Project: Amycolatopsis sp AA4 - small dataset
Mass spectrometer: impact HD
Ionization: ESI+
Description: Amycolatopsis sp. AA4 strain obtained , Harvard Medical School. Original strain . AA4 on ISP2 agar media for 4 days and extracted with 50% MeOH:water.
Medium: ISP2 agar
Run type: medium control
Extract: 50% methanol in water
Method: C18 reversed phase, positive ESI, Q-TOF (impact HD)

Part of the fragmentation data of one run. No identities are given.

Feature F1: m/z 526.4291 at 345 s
tall (over 33%): [89.031, 133.062, 177.092, 327.191]
medium (8 to 33%): [221.121, 283.162, 328.195]
short (up to 8%): [87.016, 90.034, 131.048, 134.067, 178.096, 195.103, 239.133, 284.172, 347.089, 365.100]

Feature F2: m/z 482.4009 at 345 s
tall (over 33%): [89.030, 133.061, 177.091, 283.162]
medium (8 to 33%): [195.103]
short (up to 8%): [90.033, 97.073, 107.045, 134.064, 140.042, 151.074, 178.095, 221.122, 225.027, 239.135, 284.165]

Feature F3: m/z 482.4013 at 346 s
tall (over 33%): [89.031, 133.062, 283.162]
medium (8 to 33%): [177.093, 223.046, 239.133]
short (up to 8%): [85.074, 87.013, 90.035, 107.042, 134.065, 151.073, 152.077, 178.097, 195.103, 225.031, 281.039, 284.165, 299.047, 365.093]

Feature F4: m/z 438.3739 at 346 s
tall (over 33%): [89.030, 133.062, 239.133]
medium (8 to 33%): [134.065, 140.044, 151.076, 177.093, 195.105]
short (up to 8%): [85.072, 90.034, 95.059, 174.997, 178.096, 221.118, 231.060, 240.136]

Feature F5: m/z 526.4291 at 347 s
tall (over 33%): [89.031, 133.061, 327.191, 347.084, 365.097]
medium (8 to 33%): [117.016, 130.134, 140.046, 145.031, 171.052, 176.047, 177.093, 184.957, 209.059, 273.165, 367.096, 509.155, 523.370]

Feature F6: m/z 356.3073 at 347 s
tall (over 33%): [100.048]
medium (8 to 33%): [99.033, 101.031, 127.014, 173.056, 303.169]
short (up to 8%): [84.997]

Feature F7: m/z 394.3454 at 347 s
tall (over 33%): [89.031, 133.062, 195.104]
medium (8 to 33%): [107.044, 151.075, 174.998, 177.092, 231.061, 303.173]
short (up to 8%): [71.056, 85.071, 90.037, 91.025, 123.055, 134.065, 148.998, 196.109, 219.118, 245.061, 285.178]

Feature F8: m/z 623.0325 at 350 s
tall (over 33%): [540.005, 623.031]
medium (8 to 33%): [331.946, 393.964, 413.973, 415.963, 455.982, 475.992, 477.986, 558.013]
short (up to 8%): [289.931, 290.915, 351.950, 457.975, 478.986, 541.006]

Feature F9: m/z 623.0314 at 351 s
tall (over 33%): [477.984, 540.005, 623.031]
medium (8 to 33%): [283.251, 331.943, 393.964, 413.971, 415.966, 455.984, 475.991, 541.008, 558.016]
short (up to 8%): [290.915, 291.927, 309.938, 311.934, 351.950, 457.978, 559.021]

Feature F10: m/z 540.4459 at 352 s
tall (over 33%): [85.071, 89.030, 131.083, 141.142, 185.169, 256.253, 273.231, 365.097]
medium (8 to 33%): [83.059, 117.063, 131.045, 140.044, 175.113, 229.203, 257.255, 287.226, 356.063]

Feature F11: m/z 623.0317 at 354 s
tall (over 33%): [540.003, 623.032]
medium (8 to 33%): [331.945, 393.962, 413.971, 415.967, 455.982, 475.989, 477.987, 541.005, 558.015]
short (up to 8%): [289.933, 290.917, 333.937, 351.953, 353.944, 373.954, 391.968, 395.961, 457.979]

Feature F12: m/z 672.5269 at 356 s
tall (over 33%): [89.031, 133.062, 177.092, 459.274]
medium (8 to 33%): [221.120, 672.525]
short (up to 8%): [87.016, 90.035, 101.029, 117.065, 131.045, 134.067, 180.125, 265.150, 283.163, 349.263, 365.101, 371.217, 377.193, 415.245, 460.281, 479.307, 527.155]

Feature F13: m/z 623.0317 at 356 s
tall (over 33%): [540.004, 623.031]
medium (8 to 33%): [331.945, 393.966, 413.970, 415.964, 455.982, 475.991, 477.987, 541.005, 558.015]
short (up to 8%): [125.967, 289.929, 329.947, 351.954, 353.947, 373.955, 457.978]

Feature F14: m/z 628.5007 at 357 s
tall (over 33%): [89.030, 133.062, 177.092, 415.247]
medium (8 to 33%): [134.068, 221.121, 265.150, 371.219, 416.249]
short (up to 8%): [90.033, 101.030, 131.045, 140.044, 195.102, 223.140, 239.138, 327.193, 372.220, 625.033]

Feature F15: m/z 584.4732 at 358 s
tall (over 33%): [89.031, 133.062, 177.092, 371.219]
medium (8 to 33%): [134.067, 283.164, 372.224, 527.153]
short (up to 8%): [90.036, 99.052, 131.047, 159.044, 176.045, 178.096, 195.103, 239.135, 327.192, 328.193, 353.211]

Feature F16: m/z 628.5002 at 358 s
tall (over 33%): [89.030, 133.062, 177.093, 415.247]
medium (8 to 33%): [134.065, 221.122, 222.122, 416.249, 625.042]
short (up to 8%): [117.064, 140.048, 162.977, 175.077, 175.112, 176.054, 213.104, 265.153, 299.179, 327.192, 365.097, 625.274]

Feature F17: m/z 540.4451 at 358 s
tall (over 33%): [89.031, 133.062, 177.092, 327.191]
medium (8 to 33%): [134.064, 283.164]
short (up to 8%): [87.015, 90.034, 140.045, 178.094, 195.103, 221.122, 239.131, 256.251, 282.271, 283.253, 311.285, 328.195, 365.096]

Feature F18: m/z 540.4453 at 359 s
tall (over 33%): [89.030, 133.062, 177.093, 327.191]
short (up to 8%): [90.035, 134.066, 178.100, 195.107, 221.122, 239.137, 282.264, 283.252, 284.165, 328.193, 540.440]

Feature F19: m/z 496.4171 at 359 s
tall (over 33%): [89.030, 133.062, 177.093, 283.163]
medium (8 to 33%): [134.066, 195.106, 239.132, 284.164]
short (up to 8%): [90.033, 107.043, 151.075, 178.098, 203.032, 221.122]

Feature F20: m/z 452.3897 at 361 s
tall (over 33%): [89.031, 133.062, 239.133]
medium (8 to 33%): [151.073, 177.093, 195.105, 240.136]
short (up to 8%): [90.035, 134.063, 178.095, 213.991, 449.317]

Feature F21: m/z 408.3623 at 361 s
tall (over 33%): [89.031, 133.062, 195.104]
medium (8 to 33%): [107.043, 134.066, 151.075, 177.092]
short (up to 8%): [187.029, 196.106, 205.104, 235.131]

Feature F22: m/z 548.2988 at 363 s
tall (over 33%): [119.060, 545.398]
medium (8 to 33%): [120.064, 133.041, 263.114, 264.117, 365.098, 546.401]
short (up to 8%): [103.028, 111.019, 129.030, 134.977, 157.102, 162.030, 175.112, 176.050, 199.132, 283.251, 284.251, 419.182, 546.362, 546.494]

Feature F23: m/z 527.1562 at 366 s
tall (over 33%): [527.155]
medium (8 to 33%): [347.086, 365.096]
short (up to 8%): [116.042, 169.066, 457.326]

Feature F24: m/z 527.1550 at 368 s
tall (over 33%): [527.157]
medium (8 to 33%): [365.091]
short (up to 8%): [133.062, 139.015, 175.090, 213.989, 347.088, 366.096, 525.231, 525.265]

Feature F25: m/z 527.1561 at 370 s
tall (over 33%): [527.156]
medium (8 to 33%): [347.084, 365.096]
short (up to 8%): [119.058, 134.980, 146.029, 467.130, 509.143]

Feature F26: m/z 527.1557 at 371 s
tall (over 33%): [527.154]
medium (8 to 33%): [140.046, 347.084, 365.095]
short (up to 8%): [119.061, 123.089, 133.062, 138.075, 139.092, 177.095, 184.962, 283.252, 305.071, 366.097]

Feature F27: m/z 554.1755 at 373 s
tall (over 33%): [223.047, 225.028, 284.998, 299.050, 355.061, 356.062]
medium (8 to 33%): [73.015, 207.014, 224.048, 226.027, 266.986, 281.039, 285.998, 286.995, 300.051, 357.061, 371.091]
short (up to 8%): [167.035, 267.988, 282.039, 283.032, 301.048, 301.201, 303.007, 358.059, 359.020, 372.093, 373.087]

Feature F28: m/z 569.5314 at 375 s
tall (over 33%): [569.530]
medium (8 to 33%): [101.031, 113.052, 317.240, 551.518]
short (up to 8%): [74.996, 76.974, 94.989, 99.036, 109.074, 117.012, 117.050, 127.071, 131.063, 132.069, 140.044, 145.082, 149.075, 283.263, 284.289, 295.270, 311.286, 313.280, 318.246, 331.292, 332.300, 552.523, 553.525]

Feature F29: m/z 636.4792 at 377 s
tall (over 33%): [117.065, 175.111, 233.159]
medium (8 to 33%): [115.048, 133.063, 157.100, 166.108, 176.044, 176.117, 291.210, 309.275, 349.252, 407.290, 563.379, 621.432, 633.927]
short (up to 8%): [81.000, 99.053, 108.059, 118.068, 135.079, 186.110, 215.129, 389.249, 408.296, 447.285, 545.361, 634.415]

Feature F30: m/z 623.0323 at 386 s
tall (over 33%): [540.004, 558.014, 623.030]
medium (8 to 33%): [351.950, 393.962, 413.972, 455.981, 475.992, 477.985, 541.007]
short (up to 8%): [133.061, 274.921, 291.927, 311.284, 311.935, 329.944, 331.947, 353.950, 373.957, 415.966, 457.981]
